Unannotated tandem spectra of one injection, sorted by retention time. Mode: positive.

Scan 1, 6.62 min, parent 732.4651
(602.3266,1)
(620.3403,1)
(674.3852,1)
(676.4019,5)
(677.4060,2)
(730.4506,9)
(732.4651,100)

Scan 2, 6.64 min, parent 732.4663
(602.3296,1)
(674.3879,1)
(676.4028,6)
(677.4069,2)
(730.4506,12)
(732.4664,100)

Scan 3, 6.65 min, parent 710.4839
(256.1331,19)
(284.1289,76)
(285.1317,16)
(286.1436,43)
(302.1388,70)
(304.1542,15)
(312.1238,27)
(314.1394,22)
(330.1342,100)
(331.1365,16)
(332.1490,18)
(348.1447,68)
(358.1286,26)
(358.2015,18)
(374.1239,18)
(376.1403,89)
(377.1432,18)
(386.1973,45)
(387.2015,14)
(394.1500,24)
(404.2067,25)
(450.2128,16)

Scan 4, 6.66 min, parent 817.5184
(123.0410,1)
(137.0559,1)
(179.0671,1)
(195.1013,1)
(197.0789,1)
(235.1302,1)
(251.1258,1)
(253.1037,1)
(255.1206,1)
(267.1167,1)
(329.1544,1)
(385.1817,1)
(387.1998,1)
(443.2272,1)
(645.4037,1)
(732.4694,1)
(733.4647,1)
(761.4556,3)
(762.4547,1)
(814.5256,1)
(817.5197,100)

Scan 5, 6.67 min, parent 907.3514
(137.0585,2)
(181.0842,3)
(193.0814,1)
(197.0800,3)
(237.1077,2)
(253.1063,2)
(255.1228,2)
(269.1328,2)
(279.1554,2)
(283.1167,2)
(311.1403,2)
(341.1595,1)
(407.2397,5)
(408.2353,1)
(461.2507,2)
(471.2138,2)
(488.2997,3)
(649.3924,2)
(651.4103,18)
(652.4079,5)
(905.4755,2)
(907.3503,100)

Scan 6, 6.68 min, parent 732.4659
(123.0406,1)
(279.1577,4)
(280.1607,1)
(600.3135,1)
(602.3309,1)
(674.3881,6)
(675.3959,2)
(676.4019,6)
(677.4060,2)
(730.4508,91)
(732.4658,100)

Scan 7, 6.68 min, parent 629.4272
(123.0422,15)
(161.0598,19)
(175.0757,19)
(181.0838,13)
(193.0834,11)
(195.0995,13)
(197.0791,11)
(203.0710,60)
(204.0729,10)
(209.0796,10)
(221.0800,37)
(237.1099,11)
(249.0745,22)
(249.1488,23)
(277.1446,100)
(278.1477,17)
(293.0669,9)
(295.1535,11)
(305.1386,36)
(323.1508,16)
(351.2173,18)
(379.2137,24)

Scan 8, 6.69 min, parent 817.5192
(123.0402,5)
(137.0591,3)
(165.0522,2)
(181.0816,2)
(195.0989,4)
(197.0784,2)
(209.0790,2)
(223.0931,2)
(237.1101,3)
(239.1280,2)
(253.1080,2)
(255.1224,5)
(267.1213,2)
(269.1388,2)
(311.1437,2)
(381.1869,2)
(399.1977,3)
(441.2061,2)
(761.4586,4)
(814.5236,5)
(815.5290,3)
(817.5178,100)

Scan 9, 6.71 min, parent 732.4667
(123.0420,4)
(137.0573,6)
(181.0847,3)
(193.0840,2)
(195.0990,4)
(197.0797,3)
(209.0799,4)
(223.0938,2)
(255.1223,3)
(267.1221,2)
(279.1206,3)
(283.1130,2)
(329.1598,3)
(369.1917,2)
(385.1837,3)
(477.3210,5)
(674.3909,3)
(676.4033,6)
(677.4097,2)
(729.5197,2)
(730.4518,24)
(732.4672,100)

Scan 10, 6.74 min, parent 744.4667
(123.0416,1)
(137.0579,1)
(181.0854,1)
(253.1076,1)
(255.1200,1)
(614.3300,1)
(616.3407,1)
(632.3418,1)
(688.4048,6)
(689.4072,3)
(690.4183,4)
(691.4231,2)
(744.4669,100)

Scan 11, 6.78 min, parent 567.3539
(123.0418,16)
(137.0568,16)
(177.0911,14)
(187.0755,62)
(191.0717,23)
(193.0822,14)
(205.0860,18)
(209.0795,22)
(215.0699,97)
(217.0844,14)
(233.0817,51)
(243.0648,30)
(251.1270,15)
(261.0755,33)
(261.1506,40)
(275.1268,26)
(289.1435,100)
(290.1455,20)
(307.1582,19)
(317.1396,46)
(318.1388,17)
(323.1479,17)

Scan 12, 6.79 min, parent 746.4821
(123.0407,7)
(137.0568,5)
(181.0834,7)
(197.0782,7)
(209.0802,7)
(253.1060,5)
(255.1198,9)
(267.1201,4)
(279.1573,4)
(295.1554,4)
(297.1279,4)
(353.1608,4)
(387.2021,4)
(491.3491,4)
(663.4084,17)
(664.4100,5)
(684.4341,4)
(685.4773,6)
(688.3914,5)
(690.4113,4)
(744.4670,100)
(746.4802,71)

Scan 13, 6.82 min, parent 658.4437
(123.0413,100)
(137.0569,66)
(181.0837,59)
(193.0831,32)
(195.0988,43)
(197.0792,36)
(209.0796,56)
(215.0728,39)
(223.0944,55)
(237.1106,56)
(255.1189,44)
(267.1219,37)
(279.1577,60)
(289.1423,66)
(292.1538,34)
(295.1529,45)
(313.1644,40)
(317.1342,37)
(329.1566,80)
(335.1862,32)
(341.1558,38)
(607.3437,90)

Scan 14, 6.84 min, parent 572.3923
(123.0418,100)
(137.0567,39)
(165.0535,22)
(169.1604,21)
(181.0840,32)
(195.0985,39)
(197.0782,41)
(209.0779,36)
(211.0932,31)
(237.1098,26)
(251.1247,28)
(253.1046,28)
(255.1216,51)
(262.2555,29)
(267.1214,25)
(280.2648,37)
(295.1514,34)
(313.1624,24)
(329.1575,40)
(460.2649,21)
(515.4412,21)
(572.3932,64)

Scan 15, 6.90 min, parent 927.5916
(91.0381,2)
(123.0410,1)
(137.0559,1)
(151.0724,3)
(181.0830,1)
(197.0768,2)
(219.1229,8)
(266.1499,3)
(279.1561,4)
(291.1456,1)
(347.2062,4)
(360.2155,2)
(407.2408,17)
(408.2416,4)
(488.2987,1)
(501.2147,1)
(616.3793,14)
(617.3879,3)
(618.3910,1)
(663.4059,5)
(664.4061,2)
(927.5920,100)

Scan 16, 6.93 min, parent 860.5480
(804.4852,3)
(805.4878,1)
(858.5336,8)
(860.5479,100)

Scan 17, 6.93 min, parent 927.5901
(123.0410,4)
(151.0727,4)
(165.0516,2)
(181.0834,2)
(197.0779,3)
(209.0786,3)
(219.1236,5)
(253.1031,2)
(255.1212,2)
(266.1493,7)
(279.1575,8)
(360.2149,3)
(407.2407,25)
(408.2492,5)
(501.2231,3)
(616.3833,9)
(617.3865,4)
(663.4059,11)
(664.4168,3)
(705.4295,3)
(860.5377,3)
(927.5907,100)

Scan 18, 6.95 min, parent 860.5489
(802.4708,1)
(804.4853,3)
(805.4886,1)
(858.5331,12)
(860.5486,100)

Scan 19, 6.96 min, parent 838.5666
(338.1383,18)
(340.1523,10)
(356.1484,33)
(357.1519,10)
(374.1614,23)
(384.1446,53)
(385.1470,13)
(402.1547,100)
(403.1585,23)
(420.1649,31)
(421.1687,10)
(430.1497,19)
(440.2079,18)
(448.1606,46)
(449.1627,12)
(458.2175,49)
(459.2201,15)
(476.2281,12)
(504.2235,27)
(514.2802,33)
(515.2839,11)
(532.2921,12)

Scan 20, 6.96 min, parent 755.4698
(123.0408,3)
(137.0569,3)
(181.0834,3)
(195.0988,2)
(197.0774,2)
(209.0808,2)
(223.0956,2)
(255.1207,2)
(257.0795,2)
(295.1523,2)
(301.0688,4)
(319.0797,4)
(329.1398,3)
(365.0882,3)
(369.1908,2)
(375.1457,2)
(377.1573,2)
(393.1517,2)
(405.2239,2)
(699.4065,4)
(753.4579,7)
(755.4701,100)

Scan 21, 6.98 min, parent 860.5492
(802.4717,2)
(803.4747,1)
(804.4913,3)
(805.4905,1)
(858.5353,60)
(860.5502,100)

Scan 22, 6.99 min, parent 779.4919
(123.0407,1)
(721.4122,1)
(722.4154,1)
(723.4300,4)
(724.4339,2)
(777.4770,26)
(779.4924,100)

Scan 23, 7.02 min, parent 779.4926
(123.0425,1)
(279.1580,1)
(721.4155,6)
(722.4173,2)
(723.4295,5)
(724.4346,2)
(777.4786,97)
(779.4924,100)

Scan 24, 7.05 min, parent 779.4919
(123.0426,1)
(649.3564,1)
(721.4156,2)
(722.4161,1)
(723.4268,4)
(724.4332,2)
(777.4756,23)
(779.4924,100)

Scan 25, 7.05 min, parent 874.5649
(137.0573,1)
(816.4845,3)
(817.4969,1)
(818.5032,3)
(819.5106,1)
(872.5496,85)
(874.5645,100)

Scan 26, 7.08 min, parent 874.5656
(123.0408,2)
(137.0567,1)
(195.0991,2)
(197.0772,1)
(253.1037,1)
(295.1511,1)
(791.4915,2)
(816.4953,3)
(817.5042,1)
(818.5057,2)
(819.5034,1)
(872.5514,96)
(874.5653,100)

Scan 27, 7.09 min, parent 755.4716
(123.0424,1)
(137.0567,1)
(181.0825,1)
(193.0821,1)
(195.0992,1)
(197.0787,1)
(209.0796,1)
(223.0939,1)
(229.0885,1)
(237.1113,1)
(253.1055,1)
(255.1175,1)
(257.0793,1)
(279.1203,1)
(329.1574,1)
(341.1580,1)
(381.1899,1)
(395.1712,1)
(699.4083,4)
(700.4128,1)
(753.4493,1)
(755.4716,100)

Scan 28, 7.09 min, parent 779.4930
(123.0410,4)
(137.0590,3)
(181.0812,3)
(183.0637,3)
(193.0821,3)
(197.0778,2)
(209.0800,3)
(237.1127,3)
(253.1111,3)
(255.1187,3)
(283.1117,2)
(293.1364,2)
(311.1431,3)
(357.1556,3)
(367.1818,3)
(411.2036,2)
(649.3599,2)
(723.4279,6)
(776.5283,4)
(777.4103,4)
(777.4780,31)
(779.4945,100)

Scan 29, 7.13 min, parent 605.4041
(123.0409,10)
(137.0576,11)
(179.0704,13)
(181.0835,10)
(195.0984,8)
(197.0775,10)
(207.0653,16)
(209.0802,7)
(225.0760,34)
(237.1112,8)
(255.1217,10)
(313.1639,6)
(329.1586,11)
(433.2572,10)
(490.3139,12)
(493.2754,9)
(545.3820,20)
(546.3850,8)
(602.4391,30)
(603.4421,17)
(603.4946,10)
(605.4061,100)

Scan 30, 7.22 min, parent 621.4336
(123.0422,5)
(137.0556,2)
(179.0677,2)
(181.0836,3)
(195.0991,2)
(197.0786,3)
(209.0777,2)
(237.1114,3)
(251.1249,2)
(255.1223,3)
(267.1186,2)
(305.1790,2)
(311.1474,2)
(313.1629,2)
(323.1528,2)
(329.1573,3)
(337.1660,2)
(540.0139,2)
(565.3697,4)
(566.3808,2)
(619.4257,20)
(621.4342,100)

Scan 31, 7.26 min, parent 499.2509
(121.0616,73)
(123.0417,100)
(137.0578,39)
(139.0731,38)
(177.0877,32)
(179.1044,28)
(181.0843,85)
(195.0993,62)
(197.0801,59)
(209.0793,63)
(221.1149,33)
(223.0930,39)
(235.1314,28)
(237.1105,57)
(239.1246,33)
(253.1054,44)
(255.1210,81)
(295.1528,52)
(309.1696,35)
(311.1476,30)
(497.2355,30)
(499.2509,50)

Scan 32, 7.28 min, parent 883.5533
(123.0408,2)
(137.0581,1)
(181.0828,1)
(195.0993,1)
(197.0794,2)
(209.0782,1)
(211.0930,1)
(235.1298,1)
(237.1145,1)
(253.1029,1)
(255.1181,1)
(267.1192,1)
(381.1872,1)
(409.2120,1)
(443.2247,1)
(457.2171,1)
(827.4861,2)
(828.5054,1)
(881.4440,1)
(881.5369,10)
(881.6317,2)
(883.5533,100)

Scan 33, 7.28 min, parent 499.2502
(123.0409,100)
(137.0575,40)
(179.0667,35)
(179.1063,25)
(181.0829,76)
(183.0623,36)
(191.0714,27)
(193.0800,31)
(195.1002,67)
(197.0774,40)
(209.0784,47)
(223.0937,46)
(235.1306,40)
(237.1095,60)
(251.1288,28)
(253.1061,31)
(253.1431,35)
(255.1181,36)
(267.1191,45)
(295.1504,37)
(369.1844,32)
(497.2705,34)

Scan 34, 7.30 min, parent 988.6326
(123.0409,1)
(930.5591,1)
(932.5651,1)
(933.5748,1)
(986.6177,30)
(988.6325,100)

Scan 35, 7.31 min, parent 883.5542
(123.0423,4)
(137.0569,2)
(179.0685,2)
(193.0825,2)
(197.0799,2)
(209.0816,3)
(211.0925,1)
(235.1304,1)
(237.1090,2)
(251.1277,3)
(253.1055,2)
(255.1228,3)
(293.1392,2)
(325.1599,2)
(329.1540,2)
(425.2174,2)
(467.2377,2)
(827.4919,2)
(881.5365,8)
(881.6306,3)
(881.7593,2)
(883.5558,100)

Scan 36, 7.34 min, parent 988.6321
(123.0412,2)
(137.0557,1)
(151.0717,1)
(181.0831,1)
(195.0996,1)
(197.0788,1)
(209.0786,1)
(223.0951,1)
(253.1022,1)
(255.1225,1)
(267.1190,1)
(279.1189,1)
(311.1495,1)
(323.1819,1)
(325.1596,1)
(427.2349,1)
(489.2264,1)
(497.2334,1)
(499.2601,1)
(932.5672,1)
(986.6154,13)
(988.6338,100)

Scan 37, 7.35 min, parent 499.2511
(123.0411,100)
(137.0573,54)
(165.0541,33)
(177.0901,30)
(179.0695,38)
(179.1049,28)
(181.0842,65)
(183.0625,28)
(195.0993,68)
(197.0779,52)
(209.0782,70)
(223.0939,38)
(235.1326,34)
(237.1121,56)
(251.1246,55)
(253.1075,34)
(255.1192,50)
(295.1518,49)
(309.1700,37)
(369.1888,38)
(497.2705,35)
(499.2537,30)

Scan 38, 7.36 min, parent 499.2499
(121.0615,27)
(123.0404,100)
(137.0556,24)
(139.0722,20)
(177.0876,21)
(179.0666,28)
(179.1035,29)
(181.0828,62)
(193.0829,30)
(195.0991,28)
(197.0783,24)
(209.0776,41)
(221.0794,19)
(223.0924,26)
(237.1091,49)
(251.1218,24)
(255.1210,30)
(267.1210,26)
(293.1350,22)
(295.1522,36)
(367.1678,18)
(369.1894,30)

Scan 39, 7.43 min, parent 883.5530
(123.0420,1)
(137.0591,1)
(181.0824,1)
(197.0764,1)
(223.0928,1)
(253.1051,1)
(267.1238,1)
(293.1385,1)
(311.0946,1)
(325.1655,1)
(385.1624,1)
(393.1886,1)
(403.1750,1)
(423.1946,1)
(453.2105,1)
(455.2247,1)
(459.2334,1)
(827.4936,2)
(828.4964,1)
(880.5894,1)
(881.5367,2)
(883.5539,100)

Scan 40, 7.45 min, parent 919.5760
(863.5124,3)
(864.5203,1)
(919.5765,100)

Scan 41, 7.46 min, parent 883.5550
(123.0418,2)
(137.0571,1)
(179.1043,1)
(193.0821,1)
(197.0773,1)
(209.0803,1)
(211.0956,1)
(223.0925,1)
(237.1090,1)
(251.1226,1)
(253.1024,1)
(255.1196,1)
(283.1152,1)
(296.1594,1)
(351.1801,1)
(369.1880,1)
(395.1619,1)
(485.2731,1)
(827.4886,3)
(828.4995,1)
(881.5533,2)
(883.5551,100)

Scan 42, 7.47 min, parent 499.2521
(121.0640,28)
(123.0422,100)
(137.0567,40)
(177.0909,20)
(179.0700,21)
(179.1052,26)
(181.0832,68)
(193.0849,24)
(195.1002,36)
(197.0803,40)
(209.0771,50)
(221.1149,19)
(223.0960,43)
(237.1097,51)
(251.1257,23)
(253.1042,29)
(255.1203,37)
(293.1395,19)
(295.1541,38)
(309.1661,30)
(497.4150,20)
(499.2524,22)

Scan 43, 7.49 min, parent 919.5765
(266.1517,1)
(863.5141,2)
(864.5237,1)
(919.5765,100)

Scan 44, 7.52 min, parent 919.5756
(266.1497,1)
(863.5127,3)
(864.5198,1)
(919.5758,100)

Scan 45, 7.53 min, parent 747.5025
(123.0418,5)
(137.0565,2)
(179.0674,1)
(181.0838,2)
(193.0849,1)
(195.1004,3)
(197.0816,2)
(209.0762,2)
(223.0919,2)
(237.1099,2)
(239.1248,1)
(253.1064,2)
(255.1219,3)
(269.1314,2)
(279.1562,1)
(329.1562,2)
(385.1814,2)
(387.2036,2)
(691.4384,4)
(692.4409,2)
(745.4864,15)
(747.5021,100)

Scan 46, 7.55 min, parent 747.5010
(123.0414,4)
(137.0559,2)
(179.0664,1)
(181.0853,2)
(195.1004,2)
(197.0764,2)
(209.0784,2)
(211.0916,1)
(255.1201,2)
(329.1539,2)
(369.1879,1)
(385.1820,1)
(387.1988,1)
(399.1984,1)
(403.1912,1)
(415.1920,1)
(443.2230,1)
(689.4255,1)
(691.4365,3)
(693.4493,1)
(745.4875,11)
(747.5006,100)

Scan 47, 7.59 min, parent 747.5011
(123.0406,5)
(137.0562,3)
(181.0838,4)
(195.0982,2)
(197.0779,4)
(221.1129,2)
(237.1088,3)
(253.1051,2)
(255.1207,4)
(271.1129,2)
(311.1819,2)
(329.1575,3)
(371.1671,2)
(385.1866,2)
(387.1955,2)
(691.4330,3)
(692.4395,2)
(693.4543,3)
(744.5397,3)
(745.4021,3)
(745.4871,10)
(747.5012,100)

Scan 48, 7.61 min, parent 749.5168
(121.0627,1)
(123.0409,2)
(137.0579,2)
(179.0661,1)
(181.0835,1)
(195.1001,1)
(197.0766,2)
(209.0795,1)
(253.1042,1)
(255.1211,2)
(323.1449,1)
(329.1553,1)
(385.1823,1)
(387.2019,1)
(415.1924,1)
(619.3741,1)
(691.4355,1)
(693.4523,4)
(694.4517,1)
(746.4896,1)
(747.5022,27)
(749.5171,100)

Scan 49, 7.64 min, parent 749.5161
(123.0407,3)
(137.0566,2)
(179.0667,1)
(181.0830,2)
(195.0977,2)
(197.0768,2)
(209.0795,1)
(251.0891,4)
(255.1183,3)
(267.1183,1)
(269.1071,1)
(295.1486,1)
(329.1587,2)
(385.1822,2)
(403.1899,1)
(635.3767,2)
(687.4764,1)
(688.4902,1)
(693.4473,5)
(694.4455,1)
(747.5020,23)
(749.5150,100)

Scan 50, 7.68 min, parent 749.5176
(123.0420,3)
(137.0573,3)
(181.0812,3)
(195.0986,2)
(197.0776,3)
(209.0809,2)
(211.0920,2)
(223.0969,2)
(251.0918,6)
(251.1268,2)
(255.1155,3)
(269.1017,10)
(329.1575,2)
(369.1841,2)
(403.2032,2)
(443.2255,2)
(687.4859,4)
(688.4817,3)
(693.4545,4)
(694.4485,2)
(747.5013,41)
(749.5165,100)

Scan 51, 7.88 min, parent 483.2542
(121.0620,22)
(122.0965,21)
(123.0416,100)
(137.0574,37)
(177.0895,30)
(179.0652,24)
(179.1035,22)
(181.0839,61)
(193.0845,21)
(195.1000,35)
(197.0762,22)
(209.0785,62)
(221.1171,28)
(223.0948,35)
(235.1303,27)
(237.1089,71)
(239.1258,21)
(251.1259,26)
(253.1061,23)
(255.1237,28)
(277.1392,28)
(483.2575,43)

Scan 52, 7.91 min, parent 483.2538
(121.0614,30)
(123.0422,100)
(137.0570,59)
(177.0874,32)
(179.0684,44)
(181.0833,66)
(193.0839,30)
(195.0998,39)
(197.0770,33)
(209.0791,48)
(223.0954,29)
(235.1305,28)
(237.1077,83)
(251.1239,40)
(253.1031,29)
(255.1210,28)
(267.1185,30)
(279.1217,30)
(293.1333,31)
(295.1505,52)
(353.1907,34)
(483.2569,34)

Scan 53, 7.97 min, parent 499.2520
(121.0620,19)
(123.0423,100)
(137.0579,41)
(177.0899,21)
(179.0676,16)
(179.1067,27)
(181.0838,58)
(183.0636,21)
(193.0826,24)
(195.1006,29)
(197.0784,18)
(209.0809,29)
(223.0932,19)
(235.1296,23)
(237.1106,62)
(251.1244,24)
(253.1049,27)
(253.1417,20)
(255.1204,41)
(293.1357,16)
(295.1533,27)
(309.1671,17)

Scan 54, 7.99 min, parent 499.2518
(121.0634,31)
(123.0427,100)
(137.0570,46)
(163.0713,28)
(165.0510,29)
(179.0708,31)
(179.1043,36)
(181.0844,93)
(183.0631,45)
(195.0997,61)
(197.0783,55)
(209.0789,49)
(223.0937,53)
(235.1282,40)
(237.1093,85)
(251.1224,34)
(253.1408,33)
(255.1210,48)
(309.1700,27)
(367.1721,26)
(497.2629,33)
(499.2546,31)

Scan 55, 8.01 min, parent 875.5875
(123.0411,8)
(137.0564,5)
(163.0734,3)
(179.0690,4)
(181.0820,4)
(197.0791,9)
(209.0760,3)
(223.0880,4)
(237.1089,3)
(251.1288,4)
(255.1209,7)
(325.1631,4)
(329.1565,3)
(383.2032,3)
(441.2067,4)
(443.2233,4)
(455.2287,4)
(459.2207,5)
(499.2531,3)
(873.4418,4)
(873.5725,13)
(875.5872,100)

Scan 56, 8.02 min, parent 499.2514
(121.0620,25)
(123.0414,100)
(137.0566,54)
(163.0723,27)
(179.0687,30)
(179.1027,26)
(181.0841,66)
(193.0838,31)
(195.0994,36)
(197.0786,28)
(209.0797,41)
(211.0961,21)
(223.0943,29)
(237.1105,68)
(251.1261,40)
(253.1069,29)
(255.1204,49)
(267.1210,21)
(295.1532,32)
(325.1636,21)
(369.1897,26)
(499.2528,34)

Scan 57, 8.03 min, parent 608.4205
(123.0419,19)
(137.0564,4)
(164.0809,5)
(181.0835,8)
(193.0837,7)
(195.1001,7)
(197.0780,9)
(209.0793,5)
(237.1110,9)
(253.1047,5)
(255.1216,5)
(263.1234,5)
(295.1515,11)
(307.1136,6)
(323.1469,6)
(325.1636,5)
(329.1597,7)
(337.1326,5)
(349.1632,5)
(605.4202,16)
(606.4272,9)
(608.4192,100)

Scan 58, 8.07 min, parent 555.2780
(123.0411,100)
(137.0577,51)
(179.0680,32)
(181.0835,66)
(193.0815,38)
(195.0995,49)
(197.0802,22)
(209.0769,32)
(221.1173,30)
(223.0940,24)
(235.1296,29)
(237.1118,90)
(251.1250,27)
(253.1047,39)
(253.1460,26)
(295.1522,36)
(309.1305,22)
(309.1669,32)
(311.1501,26)
(351.1757,22)
(553.2635,22)
(553.2932,26)

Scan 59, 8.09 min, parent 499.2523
(121.0629,49)
(123.0416,100)
(165.0534,36)
(177.0888,38)
(179.0670,52)
(181.0839,86)
(193.0833,68)
(195.0971,64)
(197.0795,44)
(209.0797,38)
(223.0929,44)
(235.1313,48)
(237.1126,84)
(251.1253,43)
(253.1081,57)
(253.1418,58)
(255.1205,59)
(295.1504,48)
(309.1647,38)
(367.1719,36)
(497.2764,43)
(499.2559,41)

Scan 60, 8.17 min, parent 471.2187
(121.0641,18)
(123.0408,100)
(137.0557,42)
(139.0722,30)
(165.0518,22)
(179.0685,23)
(179.1024,20)
(181.0810,46)
(193.0833,41)
(195.0993,31)
(197.0782,30)
(209.0791,82)
(223.0916,55)
(235.1293,20)
(237.1131,22)
(255.1197,58)
(267.1216,23)
(281.1361,45)
(309.1352,20)
(339.1402,17)
(469.2437,29)
(471.2257,20)

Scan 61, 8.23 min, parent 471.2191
(121.0612,20)
(123.0417,100)
(137.0570,48)
(163.0748,24)
(181.0830,79)
(183.0630,22)
(193.0829,26)
(197.0777,22)
(207.0999,20)
(209.0801,67)
(223.0968,19)
(237.1111,23)
(237.1493,24)
(251.1225,19)
(255.1183,25)
(265.0990,19)
(267.1223,30)
(283.1153,26)
(325.1656,20)
(469.2263,22)
(469.2702,22)
(471.2253,22)

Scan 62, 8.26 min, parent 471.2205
(121.0633,22)
(123.0408,96)
(137.0569,50)
(138.0613,22)
(181.0832,24)
(183.0648,25)
(193.0827,30)
(195.1003,28)
(209.0787,100)
(223.0934,34)
(235.1335,21)
(237.1110,57)
(253.1079,24)
(255.1164,45)
(265.1054,21)
(267.1223,33)
(279.1227,27)
(281.1352,27)
(283.1144,26)
(326.1632,22)
(468.2646,22)
(469.2378,27)

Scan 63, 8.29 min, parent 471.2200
(123.0429,100)
(137.0562,15)
(163.0727,22)
(179.1065,24)
(181.0860,36)
(193.0842,16)
(195.0983,15)
(197.0773,36)
(207.0956,23)
(209.0775,42)
(211.0952,21)
(221.1137,27)
(223.0920,33)
(235.1254,15)
(237.1103,27)
(251.1252,15)
(255.1194,30)
(265.1054,17)
(267.1227,38)
(281.1363,24)
(469.2372,16)
(469.2745,15)

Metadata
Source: Pseudogymnoascus pannorum
MS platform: impact HD
Preparation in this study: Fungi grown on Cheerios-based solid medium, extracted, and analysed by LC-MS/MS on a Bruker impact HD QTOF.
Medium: Cheerios-based medium
Material: fungal culture extract
Title: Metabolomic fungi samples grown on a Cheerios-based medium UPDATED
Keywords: Metabolomic, fungi, Microbes, Cheerios
Accession: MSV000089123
